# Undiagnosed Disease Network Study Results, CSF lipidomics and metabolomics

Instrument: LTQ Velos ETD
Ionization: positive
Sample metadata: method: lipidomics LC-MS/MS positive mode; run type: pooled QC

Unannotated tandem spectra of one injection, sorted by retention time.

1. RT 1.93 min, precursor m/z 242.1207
156.0745;20
182.1453;67
184.1038;20
196.1979;45
198.1473;16
200.0922;14
201.0154;43
206.9037;22
224.1737;100
225.1545;84

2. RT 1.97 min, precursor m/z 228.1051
111.1052;5
144.0951;3
147.1117;12
149.0142;4
150.1849;4
168.1722;24
171.9328;3
193.2095;71
210.1800;59
211.1762;100

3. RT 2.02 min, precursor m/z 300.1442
214.9684;22
226.1550;18
240.1540;28
240.9278;16
241.9663;27
264.0200;25
265.0023;17
282.0638;71
283.1699;100
291.1038;15

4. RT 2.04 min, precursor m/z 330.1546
186.0921;100
187.1576;15
244.9889;21
270.0966;35
272.2890;21
286.1430;16
293.8690;24
311.3774;28
312.1829;62
313.0394;48

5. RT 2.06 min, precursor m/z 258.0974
173.8695;12
185.0993;12
198.1877;28
199.0401;23
200.0764;19
213.0591;16
216.8711;15
220.0990;26
240.0954;45
241.0871;100

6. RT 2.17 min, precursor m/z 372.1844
133.0663;7
186.1609;9
273.9170;16
284.3214;6
327.2681;6
337.2260;8
353.4167;6
354.2440;24
355.1302;100
372.1880;51

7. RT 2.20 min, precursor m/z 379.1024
91.9448;11
103.0676;11
145.1424;14
155.9919;12
184.1538;11
195.0420;72
264.1000;13
321.0500;100
357.9630;13
364.1180;11

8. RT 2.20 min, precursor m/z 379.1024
289.2525;3
319.1514;4
321.0419;100
347.1402;5
360.2227;6
361.1995;15
370.7930;21

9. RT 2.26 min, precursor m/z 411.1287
127.0155;33
133.0869;9
179.0458;6
184.0728;6
197.0576;20
227.0679;100
318.8791;4
323.8461;4
353.0770;15
368.2280;56

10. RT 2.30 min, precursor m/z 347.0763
102.0909;53
123.1166;25
206.1014;44
246.1360;46
255.1161;23
272.1084;61
274.1817;21
314.0838;21
315.1360;100
347.0796;46

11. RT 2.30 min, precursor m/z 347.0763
246.0940;10
257.1127;10
287.2013;25
289.1760;12
303.2006;10
304.1038;12
315.1487;100
329.2267;60
330.2169;24
338.7179;13

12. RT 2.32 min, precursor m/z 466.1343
114.0661;100
127.0154;16
179.0469;2
184.0734;4
197.0575;10
227.0681;57
353.0766;7

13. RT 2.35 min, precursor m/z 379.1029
195.1688;4
259.2835;3
315.2661;4
319.1582;9
321.0234;100
336.0836;5
347.1219;8
361.2425;10
362.2400;4
370.7291;38

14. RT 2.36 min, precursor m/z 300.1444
114.1513;3
240.0479;4
257.2130;2
282.1800;11
283.1526;100

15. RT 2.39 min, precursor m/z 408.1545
142.9895;36
168.1741;38
193.0937;38
195.0422;60
219.8751;34
238.8585;44
265.0836;94
302.2429;40
321.0495;100

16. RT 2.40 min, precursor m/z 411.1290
127.0153;24
190.0046;5
190.7759;5
197.0577;12
227.0679;100
274.9998;6
332.9724;5
351.3776;6
353.0768;8
368.2274;66

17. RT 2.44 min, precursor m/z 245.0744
80.9636;21
104.9870;13
126.9585;88
162.9512;15
181.1501;35
186.9280;22
198.0269;12
208.9800;15
213.0690;100
227.0492;39

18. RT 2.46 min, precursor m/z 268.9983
104.9920;100
186.9954;16
193.1310;9

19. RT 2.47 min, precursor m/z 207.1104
115.1047;6
124.1050;9
131.0941;8
133.0965;74
163.1593;8
170.0143;8
178.1519;9
188.1727;12
189.1760;100
192.1979;7

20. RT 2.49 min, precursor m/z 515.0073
104.9920;32
186.9953;100
268.9984;52

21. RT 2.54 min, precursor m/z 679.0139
104.9920;11
186.9954;47
268.9985;100

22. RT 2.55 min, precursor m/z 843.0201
514.9614;24
596.9473;7
678.9797;100
759.8635;3
761.0048;39

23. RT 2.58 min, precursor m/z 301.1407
137.0380;1
138.0273;1
199.0698;1
219.0969;4
241.0802;1
241.1051;1
245.0777;2
255.1121;2
283.1069;1
301.1449;100

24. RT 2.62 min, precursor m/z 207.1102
103.0584;33
121.0528;85
131.0777;37
132.9762;48
164.1171;33
165.2010;26
171.1677;23
174.9557;40
189.2058;100
190.1215;49

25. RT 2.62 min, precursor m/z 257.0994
110.9597;16
118.1611;100
138.1205;16
140.1343;66
155.0445;57
159.0468;62
197.1453;40
225.1061;28
239.0602;45
257.0970;55

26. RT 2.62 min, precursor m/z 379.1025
128.9534;65
150.9886;31
176.0641;37
179.2217;31
195.0409;34
215.0773;90
236.0195;29
253.0492;35
321.0497;100
346.1667;53

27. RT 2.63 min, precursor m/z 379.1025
297.0854;47
304.0677;13
319.1260;23
321.0594;100
335.1371;14
343.3811;10
347.1301;29
361.2458;21
362.1877;12
370.7851;13

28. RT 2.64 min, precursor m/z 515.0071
104.9920;30
186.9953;100
268.9983;48

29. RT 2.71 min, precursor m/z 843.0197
514.9638;26
597.0591;7
678.3047;10
679.0164;100
760.3702;8
760.9990;41

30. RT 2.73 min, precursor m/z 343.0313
138.0505;26
154.0555;47
198.1003;100
213.0157;21
255.1219;24
261.2079;19
268.2215;52
310.2012;21
311.2227;34
325.2094;14

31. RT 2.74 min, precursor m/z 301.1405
138.0273;1
199.0692;1
245.0783;2
255.1573;1
301.1450;100

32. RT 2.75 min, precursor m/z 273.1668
133.1705;27
171.1115;22
186.1724;67
191.1739;23
201.1552;37
237.1175;24
241.1784;47
245.1568;96
255.1993;100
256.2717;21

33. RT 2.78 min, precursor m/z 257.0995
118.1564;43
131.1627;8
140.1100;34
155.0754;12
159.0638;100
197.0656;18
214.1746;9
225.1626;14
239.1609;16
240.2230;8

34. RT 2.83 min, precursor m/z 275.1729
125.1298;26
133.0196;17
162.0560;18
215.1499;24
217.1058;15
229.2035;21
232.0484;16
243.1823;28
257.1419;100
258.2053;54

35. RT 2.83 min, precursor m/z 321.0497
107.0490;2
112.9997;3
127.0154;53
131.0856;4
147.0805;7
159.0804;11
165.0311;14
179.0470;3
195.0418;100
321.0498;25

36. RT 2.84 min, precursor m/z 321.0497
83.0114;4
126.9987;100
147.0078;11
159.0370;27
177.1927;5
195.0328;65
233.0471;4
275.2020;5
302.2726;5
303.2263;15

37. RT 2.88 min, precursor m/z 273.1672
133.0955;49
143.1401;9
155.1159;9
190.9968;10
201.1827;10
215.1496;20
241.2181;37
255.1802;100
255.9388;7
257.0370;10

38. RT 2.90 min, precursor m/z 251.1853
58.9473;39
114.9954;3
117.0247;100
135.0468;14
175.0619;74
191.2352;3
193.0774;20
209.0532;3
215.2507;3
233.1047;30

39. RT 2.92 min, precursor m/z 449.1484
260.9922;8
337.0234;55
393.0861;100
449.1471;10

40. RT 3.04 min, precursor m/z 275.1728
133.0887;10
161.1220;8
215.0438;11
217.0551;8
229.1865;18
232.2429;14
233.1400;13
243.1530;20
257.1439;100
258.0819;28

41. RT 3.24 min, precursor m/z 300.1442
98.1378;16
132.0837;23
169.1737;100
239.0048;21
240.2162;34
265.2734;18
268.0667;34
272.3315;17
282.1931;68
283.1609;73

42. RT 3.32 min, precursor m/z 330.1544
145.0833;11
186.1072;35
230.1899;14
256.2292;13
270.1665;45
272.1367;19
298.0437;14
311.2238;23
312.2475;100
313.2094;54

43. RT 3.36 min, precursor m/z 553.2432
129.9860;4
281.9727;5
285.1995;5
290.1138;6
439.1289;25
493.0710;8
495.1900;100
495.3214;25
517.3013;19
553.2438;17

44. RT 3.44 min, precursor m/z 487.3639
102.0921;7
184.1647;100
185.1633;78
186.1609;6
302.1795;21
303.2055;28
304.2017;5
385.3448;10
386.2866;33
387.2577;7

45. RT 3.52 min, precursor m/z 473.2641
329.3443;5
357.1994;6
410.3608;5
413.1638;42
415.1841;10
427.4270;5
436.9151;7
454.6683;9
455.3970;100
456.4237;15

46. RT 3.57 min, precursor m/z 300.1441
171.2162;5
240.1594;13
241.0741;8
254.2308;13
255.1445;7
268.0963;6
272.1699;6
282.1773;29
283.2758;38
300.1438;100

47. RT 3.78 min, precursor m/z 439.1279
165.0089;3
179.0943;2
194.9959;72
283.0534;9
313.1149;100
383.0067;36
421.1888;3

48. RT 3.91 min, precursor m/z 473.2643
277.0988;15
413.0446;31
414.1717;15
415.1547;57
437.1638;17
441.3642;19
445.3025;31
454.7114;26
455.4033;100
456.3687;12

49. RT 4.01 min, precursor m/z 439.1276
179.1307;3
195.0151;74
217.0204;3
283.1750;8
313.0992;100
313.7174;3
379.0688;2
383.0108;36
421.3327;4
439.1216;34

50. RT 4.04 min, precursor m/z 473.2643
409.7679;33
413.1937;35
415.2878;100
429.1986;25
441.2715;30
451.8345;24
454.7299;25
455.3307;72
456.0789;31
467.2768;38

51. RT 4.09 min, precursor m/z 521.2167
237.2329;33
285.1734;31
461.1730;41
463.3636;17
477.1526;32
485.1662;23
502.5033;29
503.3267;44
504.3137;100
512.9679;23

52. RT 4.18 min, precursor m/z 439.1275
165.0982;3
179.0249;3
194.9909;62
283.0404;9
313.1201;100
382.9743;32

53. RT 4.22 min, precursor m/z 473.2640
221.1491;36
329.2207;41
332.4091;35
415.4131;68
417.3591;44
429.2620;76
443.0218;54
454.2566;39
455.3757;100
456.2643;61

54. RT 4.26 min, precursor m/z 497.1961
181.0261;27
195.0418;75
196.0453;38
197.0462;23
314.1236;36
370.1860;70
371.1886;47
440.1320;100
441.1339;98
497.1968;83

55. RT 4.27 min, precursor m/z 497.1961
195.0495;4
369.2093;2
370.1776;9
371.2628;5
439.3200;25
440.1895;100
441.0699;67

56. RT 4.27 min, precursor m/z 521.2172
395.3203;19
401.2608;28
444.9918;17
465.0822;18
477.3128;14
478.1667;21
485.3213;24
503.0811;100
504.2944;64
512.9675;15

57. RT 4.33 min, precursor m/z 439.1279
165.0063;3
195.0024;63
259.1570;2
283.0577;8
313.0870;100
313.7601;2
383.0281;32

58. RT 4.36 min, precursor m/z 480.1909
149.0359;4
179.0467;100
180.0408;23
180.0526;10
351.0408;6
407.1018;44
423.1324;16
424.1319;15
463.1642;47
480.1952;19

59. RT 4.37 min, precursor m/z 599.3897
184.1607;31
216.1115;100
298.1920;99
302.1693;43
385.2824;69
416.2033;42
424.3199;7
467.3327;82
499.2976;35
539.2128;7

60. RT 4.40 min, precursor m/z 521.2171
150.9495;18
237.1977;14
369.3547;23
391.2680;27
417.7394;15
465.1909;19
502.6542;25
503.5918;100
504.3477;53
512.3688;24

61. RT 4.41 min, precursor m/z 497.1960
181.0262;25
195.0419;75
196.0453;34
197.0463;22
314.1238;35
370.1862;63
371.1887;51
440.1320;97
441.1339;100
497.1971;80

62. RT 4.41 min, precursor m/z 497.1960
195.0470;3
369.1972;3
370.1937;10
371.2021;6
439.3316;26
440.1963;100
441.0657;68

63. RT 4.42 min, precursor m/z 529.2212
127.0154;82
227.0680;76
228.0713;47
229.0726;46
245.0938;35
246.0969;30
247.0991;23
401.2089;25
402.2120;29
403.2146;100

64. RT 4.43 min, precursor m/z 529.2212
126.9822;7
227.0319;48
228.0518;27
229.0526;19
401.2696;31
402.2520;79
403.1862;100
403.7956;4
472.1694;5
473.1329;6

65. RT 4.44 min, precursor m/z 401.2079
189.0211;33
241.0396;6
245.0311;100
301.2238;3
345.1176;6

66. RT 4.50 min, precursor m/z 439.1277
165.0157;4
195.0437;100
259.1115;2
283.0926;8
313.1244;82
383.0308;43

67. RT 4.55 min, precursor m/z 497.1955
181.0261;25
195.0418;73
196.0452;36
197.0462;20
314.1236;34
370.1860;67
371.1884;48
440.1317;98
441.1337;100
497.1967;81

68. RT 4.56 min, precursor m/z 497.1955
195.0292;4
196.0435;2
369.1668;3
370.1667;10
371.1748;6
439.3344;24
440.2000;100
441.0636;80
441.6919;2

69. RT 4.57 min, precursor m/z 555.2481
255.1984;4
429.2349;5
495.1651;43
496.1587;100
497.1925;71

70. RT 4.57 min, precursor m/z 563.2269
165.0310;3
195.0416;32
245.0932;2
313.1200;6
369.1822;20
439.1281;72
495.1907;100

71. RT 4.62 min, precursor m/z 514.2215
349.1023;5
417.7599;3
439.1024;2
454.1494;2
495.1946;10
496.2639;9
497.2979;100
499.2931;43
500.2223;2
505.9676;2

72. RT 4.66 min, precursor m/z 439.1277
165.0933;2
195.0214;100
259.1738;3
313.1453;27
383.0444;34

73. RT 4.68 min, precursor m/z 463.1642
147.1585;2
189.0312;9
245.1695;6
253.1623;9
275.0196;51
313.2582;2
351.0273;21
405.1901;2
406.4013;4
407.0992;100

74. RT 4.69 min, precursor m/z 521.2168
221.1218;18
303.2994;38
405.2677;18
453.2784;36
461.2052;28
463.2793;16
475.6986;21
485.2620;19
502.9579;100
504.3531;42

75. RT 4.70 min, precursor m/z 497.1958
165.0311;13
195.0418;100
196.0453;46
197.0462;36
370.1859;8
371.1887;8
439.1285;8
440.1319;46
441.1338;71
497.1969;40

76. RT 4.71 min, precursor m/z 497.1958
195.0379;6
196.0429;3
197.0193;2
439.2280;13
440.1826;66
441.0966;100

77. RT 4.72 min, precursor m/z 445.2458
319.2942;68
333.1259;22
362.8429;23
385.2755;24
386.9118;23
389.2162;20
413.4133;31
427.0969;44
428.9816;100
436.9332;39

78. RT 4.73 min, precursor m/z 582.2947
495.1584;100
519.3292;11
522.3243;12
523.1361;11
524.3397;16
525.2582;8
546.1254;10
564.3934;16
565.3008;11
573.9686;8

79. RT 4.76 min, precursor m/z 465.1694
147.1171;14
148.1205;15
245.0941;6
246.0972;7
275.0083;83
276.0118;41
277.0127;9
352.0433;8
408.1060;16
465.1704;100

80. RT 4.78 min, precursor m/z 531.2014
471.2946;100
473.2660;41
475.1616;25
488.9424;25
495.3769;21
499.3052;45
503.2038;33
513.1243;83
514.0497;60
522.2587;44

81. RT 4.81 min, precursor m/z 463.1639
147.1578;4
189.0371;11
245.0576;9
253.0094;6
274.9876;63
309.1965;3
313.2101;4
351.0527;36
407.1268;100
408.1379;3

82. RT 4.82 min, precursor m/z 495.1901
165.0311;12
181.0261;5
189.0312;4
195.0418;100
245.0938;10
313.1201;7
369.1840;14
383.0656;4
439.1285;60
495.1909;28

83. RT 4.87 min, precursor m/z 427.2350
185.0976;26
203.1938;19
269.1643;36
297.2973;13
315.3271;100
365.9529;12
367.3172;44
386.2036;15
409.2315;82
410.3173;58

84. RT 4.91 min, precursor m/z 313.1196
83.0305;57
174.9962;25
227.0510;9
239.1718;3
253.2372;5
257.0469;100
281.1995;3
283.0446;4
294.3356;2
295.2010;7

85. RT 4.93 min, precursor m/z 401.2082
189.0021;30
241.0622;5
245.0699;100
301.1397;5
345.1302;6

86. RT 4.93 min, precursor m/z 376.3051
135.1170;22
151.0974;9
194.1387;15
217.0540;9
235.0642;21
261.0434;100
264.0508;11
279.0544;43
319.1086;7
320.1144;19

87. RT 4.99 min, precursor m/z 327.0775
70.0480;16
116.0262;100
117.1138;8
251.0818;10
253.1806;25
267.2318;6
280.2199;47
281.2648;19
308.2862;22
309.1925;24

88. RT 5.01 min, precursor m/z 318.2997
150.1917;8
191.1245;4
257.8484;4
258.7479;3
263.0795;9
272.2000;3
274.3008;6
300.1764;30
301.1532;14
318.2970;100

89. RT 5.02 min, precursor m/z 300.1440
90.0931;100
211.2231;6
215.0594;4
241.1904;6
244.1988;7
257.2903;5
258.2378;12
282.3105;42
283.2572;16
300.1475;67

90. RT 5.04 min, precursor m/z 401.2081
188.9931;30
241.0273;5
245.0529;100
301.2096;6
345.1420;7

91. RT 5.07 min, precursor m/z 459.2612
301.1458;24
353.2329;16
374.4469;18
387.2730;18
399.0894;31
403.2458;42
415.3339;43
423.1456;18
441.1976;100
442.3607;48

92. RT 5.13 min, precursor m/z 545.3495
245.0607;49
419.2941;59
460.1590;23
485.2228;75
509.2505;41
510.3729;23
527.1783;67
528.2653;23
536.2057;25
545.3550;100

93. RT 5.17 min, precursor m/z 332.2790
132.0538;25
150.0356;100
272.1065;16
273.0702;6
274.1495;6
279.2549;4
289.1671;8
300.2414;5
314.0459;26
315.1314;27

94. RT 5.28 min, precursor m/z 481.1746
151.0156;3
181.0262;35
189.0312;21
245.0939;55
301.1565;2
369.0502;12
425.1125;100
481.1752;22

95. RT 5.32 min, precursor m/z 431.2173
188.9981;3
245.0581;84
301.1156;59
313.0985;12
375.1038;100
395.2225;3
413.2276;4

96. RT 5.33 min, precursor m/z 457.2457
156.1840;45
372.2170;40
397.0882;70
398.1683;18
399.2422;41
413.2608;20
415.2650;17
439.2492;55
440.0681;17
457.2434;100

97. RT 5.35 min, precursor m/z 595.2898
121.0280;17
133.0861;10
213.0548;21
235.1079;13
409.1060;24
425.1127;56
481.1751;100
536.2666;10
537.0403;8
539.2305;13

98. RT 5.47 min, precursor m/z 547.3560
487.1748;49
488.2499;14
499.4067;13
511.2654;10
515.3249;19
529.3312;84
530.3598;100
537.9681;18
538.7249;10
541.0051;14

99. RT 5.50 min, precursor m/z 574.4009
184.0750;7
488.3348;6
514.1334;5
516.1595;8
517.1365;4
518.3177;5
542.3726;11
556.3739;33
557.2726;100
565.3843;11

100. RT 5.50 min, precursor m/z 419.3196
133.0842;4
134.0904;4
162.1107;22
163.1168;46
190.0836;6
191.0897;87
192.0957;100
209.1223;69
372.3093;5
373.3150;8
